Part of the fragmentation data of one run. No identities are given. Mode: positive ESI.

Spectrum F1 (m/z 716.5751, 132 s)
mz:672.5250 ab:1.00
mz:503.3049 ab:0.30
mz:459.2802 ab:0.22
mz:628.4954 ab:0.14
mz:133.0853 ab:0.11
mz:177.1118 ab:0.08
mz:699.5242 ab:0.04
mz:415.2546 ab:0.04
mz:221.1385 ab:0.03
mz:655.4969 ab:0.02

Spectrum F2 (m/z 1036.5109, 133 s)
mz:760.5795 ab:1.00
mz:716.5485 ab:0.89
mz:672.5233 ab:0.21
mz:503.3054 ab:0.13
mz:547.3329 ab:0.12
mz:459.2818 ab:0.04
mz:531.2708 ab:0.04
mz:548.3072 ab:0.03
mz:133.0858 ab:0.03
mz:177.1102 ab:0.02

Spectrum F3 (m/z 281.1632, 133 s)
mz:149.0224 ab:1.00
mz:151.0280 ab:0.52
mz:150.0258 ab:0.40
mz:207.0911 ab:0.08
mz:122.0318 ab:0.04
mz:121.0297 ab:0.03
mz:281.1621 ab:0.03
mz:205.0861 ab:0.02

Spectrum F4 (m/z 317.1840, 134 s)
mz:301.1407 ab:1.00
mz:301.2089 ab:0.66
mz:149.0231 ab:0.15
mz:317.1863 ab:0.12
mz:313.2073 ab:0.12
mz:313.1544 ab:0.06
mz:205.0862 ab:0.04

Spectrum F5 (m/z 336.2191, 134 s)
mz:301.1410 ab:1.00
mz:313.2048 ab:0.87
mz:301.2105 ab:0.58
mz:331.2149 ab:0.46
mz:317.1898 ab:0.26
mz:317.1166 ab:0.22
mz:295.1909 ab:0.14
mz:149.0233 ab:0.11
mz:205.0864 ab:0.07
mz:313.1526 ab:0.06

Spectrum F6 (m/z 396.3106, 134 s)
mz:313.2044 ab:1.00
mz:383.1992 ab:0.76
mz:331.2156 ab:0.47
mz:295.1952 ab:0.21
mz:383.3354 ab:0.17
mz:333.2999 ab:0.11
mz:355.2174 ab:0.10
mz:373.2266 ab:0.08
mz:350.3285 ab:0.07
mz:379.2876 ab:0.06

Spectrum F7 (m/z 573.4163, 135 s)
mz:428.3718 ab:1.00
mz:573.4109 ab:0.66
mz:415.2126 ab:0.17
mz:435.3784 ab:0.13
mz:313.2033 ab:0.10
mz:435.1662 ab:0.10
mz:435.3045 ab:0.08
mz:331.2141 ab:0.08
mz:432.2556 ab:0.07
mz:383.1953 ab:0.05

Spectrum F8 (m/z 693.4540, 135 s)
mz:693.4532 ab:1.00
mz:573.4163 ab:0.65
mz:428.3723 ab:0.38
mz:651.4418 ab:0.12
mz:573.3510 ab:0.11
mz:591.4294 ab:0.10
mz:415.2121 ab:0.08
mz:435.3745 ab:0.07
mz:435.1747 ab:0.05
mz:573.2805 ab:0.05

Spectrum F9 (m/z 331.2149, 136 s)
mz:331.2106 ab:1.00
mz:235.1470 ab:0.87
mz:300.2905 ab:0.85
mz:220.1230 ab:0.69
mz:300.2580 ab:0.57
mz:283.2652 ab:0.35
mz:150.0264 ab:0.32
mz:149.0225 ab:0.29
mz:91.0555 ab:0.28
mz:314.1395 ab:0.27

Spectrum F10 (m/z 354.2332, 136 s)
mz:331.2119 ab:1.00
mz:331.1436 ab:0.74
mz:235.1460 ab:0.71
mz:220.1243 ab:0.53
mz:313.2065 ab:0.48
mz:300.2899 ab:0.32
mz:337.2227 ab:0.30
mz:333.1790 ab:0.22
mz:333.2769 ab:0.20
mz:299.1232 ab:0.18

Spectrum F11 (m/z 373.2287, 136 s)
mz:355.2814 ab:1.00
mz:313.2033 ab:0.29
mz:331.2145 ab:0.20
mz:355.2181 ab:0.02

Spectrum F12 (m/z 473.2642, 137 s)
mz:355.2789 ab:1.00
mz:149.0219 ab:0.61
mz:473.2613 ab:0.57
mz:59.0629 ab:0.42
mz:391.2925 ab:0.29
mz:313.2036 ab:0.22
mz:331.2139 ab:0.16
mz:391.3511 ab:0.12
mz:167.0320 ab:0.07
mz:373.2238 ab:0.06

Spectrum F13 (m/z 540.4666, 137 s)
mz:327.2012 ab:1.00
mz:133.0854 ab:0.30
mz:473.2645 ab:0.28
mz:355.2802 ab:0.22
mz:523.4173 ab:0.16
mz:177.1114 ab:0.14
mz:89.0605 ab:0.09
mz:391.2833 ab:0.07
mz:313.2044 ab:0.05
mz:331.2166 ab:0.05

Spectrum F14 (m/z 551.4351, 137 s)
mz:546.3524 ab:1.00
mz:487.2775 ab:0.44
mz:540.4438 ab:0.24
mz:327.2012 ab:0.06
mz:551.4346 ab:0.06
mz:313.2063 ab:0.05
mz:341.3016 ab:0.04
mz:534.2825 ab:0.02
mz:331.2136 ab:0.02

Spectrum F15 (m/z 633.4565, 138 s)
mz:633.4514 ab:1.00
mz:584.4721 ab:0.61
mz:573.4145 ab:0.27
mz:371.2268 ab:0.16
mz:551.4318 ab:0.11
mz:313.2028 ab:0.09
mz:331.2150 ab:0.05
mz:611.3577 ab:0.04
mz:573.3434 ab:0.04
mz:591.4244 ab:0.04

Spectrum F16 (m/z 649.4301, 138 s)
mz:633.4531 ab:1.00
mz:649.4242 ab:0.56
mz:584.4672 ab:0.28
mz:573.4144 ab:0.25
mz:371.2266 ab:0.06
mz:551.4355 ab:0.05
mz:591.4263 ab:0.03
mz:313.2073 ab:0.03
mz:573.3392 ab:0.02
mz:331.2151 ab:0.02

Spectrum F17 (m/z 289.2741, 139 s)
mz:274.2740 ab:1.00
mz:191.1776 ab:0.59
mz:107.0712 ab:0.22
mz:274.1725 ab:0.22
mz:272.2307 ab:0.12
mz:189.1325 ab:0.11
mz:149.0983 ab:0.10
mz:89.0571 ab:0.09
mz:71.0869 ab:0.08
mz:121.1012 ab:0.07

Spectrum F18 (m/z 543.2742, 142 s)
mz:524.3725 ab:1.00
mz:184.0732 ab:0.20
mz:506.3632 ab:0.12
mz:543.2778 ab:0.06
mz:341.3044 ab:0.02

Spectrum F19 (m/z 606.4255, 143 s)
mz:606.4201 ab:1.00
mz:524.3705 ab:0.34
mz:543.4548 ab:0.16
mz:543.2768 ab:0.12
mz:506.3591 ab:0.04
mz:307.2639 ab:0.04
mz:543.3939 ab:0.04
mz:329.2082 ab:0.02
mz:526.4278 ab:0.02
mz:328.2124 ab:0.01

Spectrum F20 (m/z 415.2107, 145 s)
mz:301.1429 ab:1.00
mz:119.0853 ab:0.48
mz:367.2651 ab:0.33
mz:384.3322 ab:0.31
mz:384.2907 ab:0.16
mz:338.2176 ab:0.15
mz:415.2067 ab:0.10
mz:302.1501 ab:0.09
mz:349.3077 ab:0.08
mz:384.3759 ab:0.07

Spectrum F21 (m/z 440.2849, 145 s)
mz:301.1422 ab:1.00
mz:384.3338 ab:0.37
mz:440.2796 ab:0.23
mz:367.2720 ab:0.21
mz:384.3761 ab:0.14
mz:415.2149 ab:0.12
mz:338.2226 ab:0.12
mz:423.3347 ab:0.11
mz:313.2022 ab:0.11
mz:415.2697 ab:0.11

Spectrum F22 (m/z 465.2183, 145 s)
mz:301.1405 ab:1.00
mz:235.1488 ab:0.58
mz:331.1458 ab:0.30
mz:415.2074 ab:0.28
mz:384.3380 ab:0.27
mz:440.3162 ab:0.20
mz:440.2733 ab:0.15
mz:220.1223 ab:0.15
mz:339.2187 ab:0.13
mz:423.2439 ab:0.12

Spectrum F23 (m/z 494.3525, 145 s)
mz:494.3512 ab:1.00
mz:235.1468 ab:0.91
mz:301.1432 ab:0.78
mz:440.3219 ab:0.54
mz:331.1469 ab:0.49
mz:220.1248 ab:0.30
mz:281.1161 ab:0.21
mz:223.1463 ab:0.19
mz:465.2100 ab:0.16
mz:440.2666 ab:0.16

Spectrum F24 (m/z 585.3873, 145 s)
mz:496.4216 ab:1.00
mz:283.1754 ab:0.60
mz:479.3947 ab:0.17
mz:585.3882 ab:0.12
mz:133.0849 ab:0.09
mz:177.1119 ab:0.08
mz:220.1778 ab:0.06
mz:372.2344 ab:0.05
mz:219.1741 ab:0.05
mz:371.2281 ab:0.04

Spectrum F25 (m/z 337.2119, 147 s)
mz:59.0625 ab:1.00
mz:151.0275 ab:0.28
mz:256.2640 ab:0.25
mz:150.0256 ab:0.23
mz:149.0218 ab:0.20
mz:281.1605 ab:0.05
mz:207.0983 ab:0.04
mz:206.0927 ab:0.03

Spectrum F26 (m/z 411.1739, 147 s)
mz:411.1712 ab:1.00
mz:256.2647 ab:0.55
mz:366.2744 ab:0.47
mz:151.0281 ab:0.40
mz:337.2738 ab:0.33
mz:149.0229 ab:0.22
mz:279.0933 ab:0.19
mz:337.2019 ab:0.17
mz:337.2178 ab:0.16
mz:366.2544 ab:0.16

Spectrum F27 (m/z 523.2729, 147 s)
mz:482.3235 ab:1.00
mz:341.3062 ab:0.75
mz:461.2668 ab:0.28
mz:464.3130 ab:0.26
mz:504.2987 ab:0.24
mz:523.2700 ab:0.14
mz:59.0628 ab:0.10
mz:504.3229 ab:0.09
mz:310.3127 ab:0.06
mz:443.2519 ab:0.05

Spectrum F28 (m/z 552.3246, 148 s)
mz:540.4490 ab:1.00
mz:327.2022 ab:0.42
mz:523.4231 ab:0.12
mz:552.3228 ab:0.09
mz:482.3215 ab:0.05
mz:133.0848 ab:0.04
mz:177.1115 ab:0.04
mz:88.1133 ab:0.03
mz:341.3057 ab:0.03

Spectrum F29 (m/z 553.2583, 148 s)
mz:540.4478 ab:1.00
mz:553.2566 ab:0.95
mz:327.1995 ab:0.32
mz:523.4207 ab:0.09
mz:482.3213 ab:0.05
mz:523.3317 ab:0.02
mz:464.3221 ab:0.02

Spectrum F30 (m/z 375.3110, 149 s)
mz:289.2522 ab:1.00
mz:149.0229 ab:0.81
mz:357.2995 ab:0.66
mz:189.1267 ab:0.45
mz:205.0851 ab:0.33
mz:313.1451 ab:0.21
mz:313.2812 ab:0.17
mz:375.3117 ab:0.15
mz:313.1765 ab:0.15
mz:204.1471 ab:0.09

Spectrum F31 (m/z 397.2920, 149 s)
mz:397.2931 ab:1.00
mz:289.2520 ab:0.35
mz:357.3016 ab:0.33
mz:149.0223 ab:0.16
mz:119.0850 ab:0.12
mz:189.1271 ab:0.09
mz:375.3123 ab:0.08
mz:313.2752 ab:0.08
mz:205.0825 ab:0.06
mz:313.1391 ab:0.05

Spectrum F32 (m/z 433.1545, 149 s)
mz:397.2934 ab:1.00
mz:357.3004 ab:0.23
mz:289.2526 ab:0.20
mz:433.1548 ab:0.15
mz:119.0854 ab:0.09
mz:416.2157 ab:0.09
mz:120.0876 ab:0.08
mz:397.2072 ab:0.08
mz:189.1245 ab:0.07
mz:375.3134 ab:0.07

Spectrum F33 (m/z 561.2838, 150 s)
mz:501.3750 ab:1.00
mz:517.3495 ab:0.41
mz:452.3969 ab:0.16
mz:435.3668 ab:0.09
mz:561.2857 ab:0.07
mz:239.1488 ab:0.06
mz:59.0628 ab:0.02

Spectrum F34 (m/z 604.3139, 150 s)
mz:501.3759 ab:1.00
mz:604.3177 ab:0.43
mz:517.3524 ab:0.40
mz:561.3788 ab:0.16
mz:452.3961 ab:0.14
mz:561.2897 ab:0.09
mz:435.3722 ab:0.06
mz:239.1475 ab:0.04

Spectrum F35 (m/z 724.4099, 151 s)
mz:724.4099 ab:1.00
mz:695.3602 ab:0.71
mz:88.1125 ab:0.20
mz:659.2856 ab:0.08

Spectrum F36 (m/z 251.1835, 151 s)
mz:149.0257 ab:1.00
mz:59.0517 ab:0.69
mz:251.1831 ab:0.33
mz:121.0297 ab:0.15
mz:177.0627 ab:0.07

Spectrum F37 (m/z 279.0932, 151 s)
mz:149.0231 ab:1.00
mz:205.0860 ab:0.18
mz:121.0287 ab:0.07

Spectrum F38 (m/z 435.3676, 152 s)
mz:342.3742 ab:1.00
mz:149.0232 ab:0.26
mz:412.2947 ab:0.12
mz:395.2656 ab:0.09
mz:412.1838 ab:0.09
mz:353.2665 ab:0.08
mz:167.0330 ab:0.05
mz:279.1569 ab:0.04
mz:239.1478 ab:0.04
mz:391.2781 ab:0.04

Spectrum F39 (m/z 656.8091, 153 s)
mz:637.3063 ab:1.00
mz:457.3517 ab:0.90
mz:639.3130 ab:0.64
mz:640.3170 ab:0.58
mz:581.2416 ab:0.33
mz:583.2479 ab:0.29
mz:654.3290 ab:0.22
mz:584.2474 ab:0.18
mz:638.3094 ab:0.16
mz:582.2493 ab:0.09

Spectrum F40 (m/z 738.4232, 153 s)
mz:675.2634 ab:1.00
mz:738.4196 ab:0.70
mz:637.3054 ab:0.21
mz:102.1281 ab:0.19
mz:659.2892 ab:0.16
mz:581.2419 ab:0.07
mz:640.3198 ab:0.06
mz:639.3135 ab:0.05
mz:583.2501 ab:0.03
mz:584.2564 ab:0.02

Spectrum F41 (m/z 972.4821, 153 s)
mz:637.3038 ab:1.00
mz:654.3312 ab:0.42
mz:638.3100 ab:0.23
mz:581.2413 ab:0.12
mz:972.4786 ab:0.12
mz:738.4181 ab:0.09
mz:655.3354 ab:0.08
mz:675.2637 ab:0.07
mz:582.2449 ab:0.02

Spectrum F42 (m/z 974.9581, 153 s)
mz:637.3061 ab:1.00
mz:659.2871 ab:0.27
mz:638.3114 ab:0.20
mz:581.2446 ab:0.16
mz:654.3330 ab:0.14
mz:972.4790 ab:0.08
mz:972.9791 ab:0.05
mz:660.2894 ab:0.05
mz:974.9562 ab:0.05
mz:582.2462 ab:0.03

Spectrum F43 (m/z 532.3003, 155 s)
mz:119.0863 ab:1.00
mz:120.0896 ab:0.32
mz:133.0650 ab:0.25
mz:263.1277 ab:0.19
mz:397.2045 ab:0.17
mz:398.2056 ab:0.13
mz:411.1820 ab:0.12
mz:412.1848 ab:0.10
mz:307.1197 ab:0.09
mz:264.1303 ab:0.07

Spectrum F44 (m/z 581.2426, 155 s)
mz:532.2787 ab:1.00
mz:581.2436 ab:0.92
mz:531.2758 ab:0.39
mz:525.1746 ab:0.17
mz:398.2048 ab:0.06
mz:119.0855 ab:0.06
mz:337.0219 ab:0.05
mz:263.1294 ab:0.05
mz:393.0858 ab:0.05
mz:412.1837 ab:0.05

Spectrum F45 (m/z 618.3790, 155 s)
mz:581.2446 ab:1.00
mz:532.2793 ab:0.57
mz:618.3781 ab:0.29
mz:531.2751 ab:0.23
mz:525.1813 ab:0.23
mz:88.1135 ab:0.13
mz:337.0278 ab:0.09
mz:393.0865 ab:0.08
mz:469.1191 ab:0.04
mz:397.2026 ab:0.03

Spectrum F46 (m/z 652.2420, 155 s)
mz:639.3128 ab:1.00
mz:583.2502 ab:0.57
mz:581.2440 ab:0.16
mz:527.1910 ab:0.14
mz:582.2488 ab:0.12
mz:532.2756 ab:0.08
mz:618.3804 ab:0.07
mz:526.1862 ab:0.07
mz:622.3144 ab:0.06
mz:635.2837 ab:0.05

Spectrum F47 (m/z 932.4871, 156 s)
mz:637.3040 ab:1.00
mz:654.3301 ab:0.73
mz:639.3103 ab:0.38
mz:682.3612 ab:0.33
mz:583.2457 ab:0.17
mz:932.4760 ab:0.17
mz:581.2390 ab:0.15
mz:635.2844 ab:0.05
mz:527.1849 ab:0.04
mz:279.1599 ab:0.03

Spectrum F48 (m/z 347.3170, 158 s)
mz:193.1581 ab:1.00
mz:151.0963 ab:0.53
mz:175.1457 ab:0.20
mz:330.2699 ab:0.10
mz:218.1461 ab:0.09
mz:217.1398 ab:0.07
mz:133.0659 ab:0.07
mz:135.1147 ab:0.07
mz:316.2583 ab:0.07
mz:329.2941 ab:0.06

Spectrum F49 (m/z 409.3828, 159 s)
mz:282.2782 ab:1.00
mz:195.1215 ab:0.57
mz:161.0963 ab:0.50
mz:392.3451 ab:0.48
mz:196.1250 ab:0.38
mz:133.0848 ab:0.22
mz:265.2532 ab:0.15
mz:247.2416 ab:0.13
mz:146.0727 ab:0.10
mz:89.0595 ab:0.09

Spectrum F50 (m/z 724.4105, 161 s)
mz:724.4105 ab:1.00
mz:695.3597 ab:0.26
mz:88.1128 ab:0.16
mz:722.1014 ab:0.01

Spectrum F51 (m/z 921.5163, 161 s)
mz:724.4110 ab:1.00
mz:285.2220 ab:0.42
mz:921.5114 ab:0.18
mz:161.0956 ab:0.06
mz:695.3593 ab:0.04
mz:267.2105 ab:0.03
mz:175.1468 ab:0.02
mz:193.1573 ab:0.02

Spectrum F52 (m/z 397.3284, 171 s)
mz:325.2719 ab:1.00
mz:119.0854 ab:0.24
mz:303.2882 ab:0.18
mz:133.0655 ab:0.17
mz:263.1274 ab:0.10
mz:397.3297 ab:0.06
mz:320.3119 ab:0.04
mz:226.1826 ab:0.03
mz:325.1982 ab:0.03
mz:332.2208 ab:0.03

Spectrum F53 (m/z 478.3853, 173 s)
mz:466.3281 ab:1.00
mz:294.3156 ab:0.32
mz:312.3236 ab:0.14
mz:448.3163 ab:0.12
mz:88.1122 ab:0.11
mz:391.2832 ab:0.09
mz:478.3806 ab:0.04
mz:149.0217 ab:0.03
mz:392.2931 ab:0.02
mz:466.4182 ab:0.02

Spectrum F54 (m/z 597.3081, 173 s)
mz:597.3073 ab:1.00
mz:466.3300 ab:0.19
mz:59.0626 ab:0.16
mz:294.3136 ab:0.05
mz:478.3893 ab:0.04
mz:391.2832 ab:0.02
mz:448.3275 ab:0.02
mz:312.3257 ab:0.02
mz:455.1347 ab:0.02
mz:466.4076 ab:0.01

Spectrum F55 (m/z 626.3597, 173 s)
mz:597.3096 ab:1.00
mz:626.3591 ab:0.81
mz:88.1126 ab:0.19
mz:466.3295 ab:0.09
mz:455.1407 ab:0.02

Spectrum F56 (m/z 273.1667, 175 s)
mz:149.0231 ab:1.00
mz:235.1697 ab:0.58
mz:273.1684 ab:0.42
mz:179.1043 ab:0.12
mz:191.0699 ab:0.07
mz:59.0624 ab:0.04

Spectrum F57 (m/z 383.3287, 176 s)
mz:301.1413 ab:1.00
mz:383.3290 ab:0.54
mz:358.3687 ab:0.48
mz:335.1272 ab:0.18
mz:341.0944 ab:0.15
mz:327.0774 ab:0.09
mz:358.2967 ab:0.08
mz:273.1700 ab:0.05
mz:327.2705 ab:0.04
mz:358.2357 ab:0.03

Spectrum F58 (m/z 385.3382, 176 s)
mz:301.1420 ab:1.00
mz:383.3317 ab:0.90
mz:358.3680 ab:0.51
mz:341.0978 ab:0.10
mz:59.0629 ab:0.10
mz:358.2955 ab:0.08
mz:335.1228 ab:0.08
mz:341.2710 ab:0.07
mz:335.1417 ab:0.06
mz:292.9814 ab:0.06

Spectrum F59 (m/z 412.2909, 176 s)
mz:301.1402 ab:1.00
mz:383.3346 ab:0.75
mz:358.3661 ab:0.33
mz:412.2910 ab:0.27
mz:395.2665 ab:0.22
mz:358.2953 ab:0.18
mz:59.0587 ab:0.17
mz:341.0938 ab:0.14
mz:385.2859 ab:0.10
mz:385.1936 ab:0.09

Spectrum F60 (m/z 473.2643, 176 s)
mz:383.3340 ab:1.00
mz:301.1413 ab:0.99
mz:59.0624 ab:0.99
mz:415.2176 ab:0.95
mz:473.2615 ab:0.80
mz:358.3798 ab:0.36
mz:395.2594 ab:0.35
mz:412.2948 ab:0.34
mz:135.0803 ab:0.32
mz:432.2843 ab:0.21

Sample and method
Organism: Mus musculus
Time: 1 year old
Sex: female
Material: retinal tissue
Method: QTOF positive mode
Title: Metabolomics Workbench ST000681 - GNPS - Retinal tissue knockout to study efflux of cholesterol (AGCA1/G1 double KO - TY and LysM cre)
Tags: Metabolomics Workbench, ST000681, MS analysis
